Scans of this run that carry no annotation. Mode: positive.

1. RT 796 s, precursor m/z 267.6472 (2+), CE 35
61.010	22
69.070	16
73.047	73
75.026	90
77.041	51
79.021	11
81.070	15
87.062	19
91.057	71
93.036	48
105.073	27
109.065	16
111.117	15
121.101	18
123.080	24
131.951	14
144.957	14
154.967	19
169.086	12
172.977	26
178.286	79
178.295	14
202.873	10
202.895	15
220.906	13
227.219	28
244.962	15
245.229	100

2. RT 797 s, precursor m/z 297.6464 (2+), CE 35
73.660	32
86.096	37
93.668	33
95.085	41
115.296	34
119.977	37
131.404	35
145.559	38
147.477	40
158.928	46
178.286	76
178.294	40
217.719	35
232.928	71
233.899	100
233.913	68
240.099	99
250.938	45
251.925	47
256.025	55
256.262	74
289.766	39

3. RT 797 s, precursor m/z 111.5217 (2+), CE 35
42.034	29
75.935	14
88.503	100
97.508	23
100.011	39
111.519	7
116.962	74
134.972	17
157.988	6

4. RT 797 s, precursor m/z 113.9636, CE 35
40.987	11
42.034	28
58.998	10
71.029	100
80.034	66
80.931	5
82.014	13
91.001	12
94.045	7
100.024	10

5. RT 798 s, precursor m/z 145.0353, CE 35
42.034	5
60.957	7
60.986	12
62.929	100
78.997	29
90.019	11
97.007	63
99.003	11
102.013	6
120.023	22
121.966	28
122.019	69
145.035	19

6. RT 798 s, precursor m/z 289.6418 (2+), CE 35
81.070	17
86.096	19
101.059	26
121.101	16
123.080	15
125.000	18
139.111	20
149.557	16
149.567	15
149.585	23
149.594	30
149.603	63
149.613	99
149.623	70
149.633	38
149.642	15
149.650	22
169.085	100
178.289	23
184.073	25
185.117	19
225.915	31
227.128	26
240.099	34
248.931	34
259.001	18
265.931	14
273.133	22

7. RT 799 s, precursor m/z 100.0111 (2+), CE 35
42.034	17
42.037	9
43.018	67
44.013	23
44.021	9
44.049	20
50.725	10
52.147	8
52.148	8
55.018	27
55.054	100
56.049	14
56.836	9
57.045	9
57.057	11
58.029	15
58.065	15
68.994	13
70.065	9
72.044	28
72.080	40
72.217	9
73.157	10
82.065	15
91.451	8
178.287	12
184.411	10
194.179	8

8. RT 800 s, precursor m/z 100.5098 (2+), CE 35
42.034	10
43.018	61
44.013	7
44.049	4
55.054	24
58.028	7
59.060	16
60.044	100
72.044	4
72.080	12
178.291	6

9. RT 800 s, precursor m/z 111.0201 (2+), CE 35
42.034	42
75.935	15
88.503	100
93.946	5
97.508	44
100.011	78
113.963	7
115.964	5
116.961	92
134.972	46
157.988	20

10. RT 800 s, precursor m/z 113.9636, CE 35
40.987	13
42.034	35
58.998	14
71.029	100
72.937	6
80.034	94
80.931	5
82.013	14
89.039	5
91.001	13
94.045	7
100.024	15

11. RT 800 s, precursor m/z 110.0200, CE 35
42.034	100
55.934	8
71.940	6
72.937	78
87.004	71
90.947	20
96.009	28

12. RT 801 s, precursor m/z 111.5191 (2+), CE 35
42.034	30
75.935	14
88.503	100
97.508	22
100.011	37
111.519	5
116.962	68
134.972	14
157.988	5

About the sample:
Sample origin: Homo sapiens
Mass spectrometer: Thermo Orbitrap Fusion Lumos Tribrid
Clinical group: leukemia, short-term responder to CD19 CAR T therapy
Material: bone marrow serum
Treatment: CD19 CAR T cell therapy
Method: reversed-phase positive
Time: day 28 after CAR T infusion
Sample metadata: sample source: Bone marrow serum
Project: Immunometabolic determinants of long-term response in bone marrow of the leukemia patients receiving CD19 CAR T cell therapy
